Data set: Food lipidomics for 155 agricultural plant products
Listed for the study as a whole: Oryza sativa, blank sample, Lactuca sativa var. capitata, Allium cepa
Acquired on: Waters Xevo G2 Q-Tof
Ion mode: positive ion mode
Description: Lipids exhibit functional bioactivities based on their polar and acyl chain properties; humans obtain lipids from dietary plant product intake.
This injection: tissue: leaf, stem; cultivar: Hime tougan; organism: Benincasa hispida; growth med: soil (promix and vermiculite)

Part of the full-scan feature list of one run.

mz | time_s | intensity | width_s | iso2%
156.136 | 575 | 5.0e2 | 3 | -
950.860 | 575 | 4.9e2 | 4 | -
911.878 | 575 | 4.4e2 | 3 | -
142.127 | 575 | 4.1e2 | 2 | -
690.504 | 575 | 8.9e2 | 11 | -
893.537 | 575 | 7.1e2 | 5 | -
850.825 | 575 | 6.0e2 | 5 | -
190.954 | 575 | 6.7e2 | 4 | -
950.892 | 575 | 5.2e2 | 3 | -
836.856 | 575 | 4.9e2 | 3 | -
910.654 | 575 | 4.4e2 | 2 | -
766.763 | 575 | 4.0e2 | 4 | -
547.517 | 576 | 6.5e2 | 5 | -
710.465 | 576 | 5.9e2 | 2 | -
167.029 | 576 | 5.5e2 | 1 | -
689.489 | 576 | 4.4e2 | 5 | -
171.154 | 576 | 3.8e2 | 1 | -
794.799 | 576 | 3.6e2 | 3 | -
758.556 | 576 | 3.6e2 | 2 | -
896.870 | 576 | 3.6e2 | 3 | -
850.810 | 576 | 5.7e2 | 2 | -
427.383 | 576 | 4.5e2 | 2 | -
147.932 | 577 | 1.1e3 | 11 | -
125.108 | 577 | 6.7e2 | 8 | -
909.811 | 577 | 5.0e2 | 2 | -
251.182 | 577 | 3.7e2 | 3 | -
756.542 | 577 | 3.3e2 | 2 | -
777.797 | 577 | 1.6e3 | 5 | 26
128.107 | 577 | 1.1e3 | 14 | -
171.149 | 577 | 7.2e2 | 8 | -
782.563 | 577 | 4.1e2 | 2 | -
819.775 | 577 | 5.3e2 | 2 | -
158.154 | 577 | 3.2e2 | 4 | -
139.122 | 577 | 6.3e2 | 3 | -
1426.363 | 577 | 5.3e2 | 3 | -
695.457 | 577 | 4.8e2 | 2 | -
823.833 | 577 | 3.9e2 | 2 | -
575.501 | 577 | 3.6e2 | 3 | -
997.882 | 577 | 3.1e2 | 4 | -
1020.883 | 578 | 9.6e2 | 2 | -
758.582 | 578 | 5.5e2 | 1 | -
546.492 | 578 | 3.1e2 | 2 | -
129.103 | 578 | 6.0e2 | 9 | -
874.772 | 578 | 5.4e2 | 2 | -
780.553 | 578 | 3.6e2 | 5 | -
392.281 | 578 | 5.1e2 | 6 | -
436.337 | 579 | 6.3e2 | 2 | -
156.138 | 579 | 5.9e2 | 5 | -
956.862 | 579 | 1.5e3 | 5 | -
155.117 | 579 | 5.9e2 | 3 | -
207.159 | 579 | 5.4e2 | 1 | -
301.220 | 579 | 4.6e2 | 2 | -
129.106 | 579 | 4.0e2 | 3 | -
713.508 | 579 | 3.4e2 | 1 | -
301.213 | 579 | 4.6e2 | 3 | -
171.135 | 579 | 4.3e2 | 7 | -
777.802 | 579 | 5.5e2 | 2 | -
190.958 | 580 | 1.1e3 | 17 | -
714.499 | 580 | 5.7e2 | 4 | -
691.509 | 580 | 4.2e2 | 2 | -
756.545 | 580 | 3.3e2 | 2 | -
894.548 | 580 | 6.2e2 | 3 | -
714.513 | 580 | 5.0e2 | 3 | -
958.884 | 580 | 4.2e2 | 2 | -
998.900 | 580 | 3.9e2 | 5 | -
199.173 | 580 | 3.2e2 | 4 | -
183.151 | 580 | 1.0e3 | 4 | -
729.978 | 580 | 3.6e2 | 2 | -
690.705 | 580 | 3.6e2 | 7 | -
1007.906 | 580 | 3.5e2 | 4 | -
856.805 | 581 | 1.4e3 | 1 | -
142.122 | 581 | 5.3e2 | 2 | -
338.341 | 581 | 4.0e2 | 3 | -
892.520 | 581 | 3.1e2 | 3 | -
899.810 | 581 | 6.9e2 | 1 | -
898.859 | 581 | 6.1e2 | 2 | -
871.555 | 581 | 8.7e2 | 4 | -
427.378 | 581 | 6.1e2 | 4 | -
155.121 | 581 | 4.5e2 | 1 | -
857.803 | 581 | 1.3e3 | 3 | -
688.487 | 581 | 9.4e2 | 6 | -
710.464 | 581 | 4.4e2 | 1 | -
1048.887 | 581 | 3.4e2 | 3 | -
730.737 | 582 | 6.4e2 | 2 | -
856.813 | 582 | 1.5e3 | 3 | -
898.831 | 582 | 1.1e3 | 3 | -
730.482 | 582 | 4.7e2 | 3 | -
713.496 | 582 | 3.6e2 | 2 | -
918.853 | 582 | 3.5e2 | 2 | -
689.708 | 582 | 1.4e3 | 2 | -
690.510 | 582 | 9.7e2 | 10 | -
537.438 | 582 | 6.0e2 | 5 | -
690.688 | 582 | 3.4e2 | 2 | -
882.855 | 582 | 3.2e2 | 5 | -
893.538 | 583 | 9.0e2 | 9 | -
142.123 | 583 | 4.1e2 | 5 | -
1151.995 | 583 | 4.4e2 | 10 | -
427.383 | 583 | 4.3e2 | 7 | -
689.498 | 583 | 3.6e2 | 10 | -
1136.978 | 584 | 4.5e2 | 4 | -
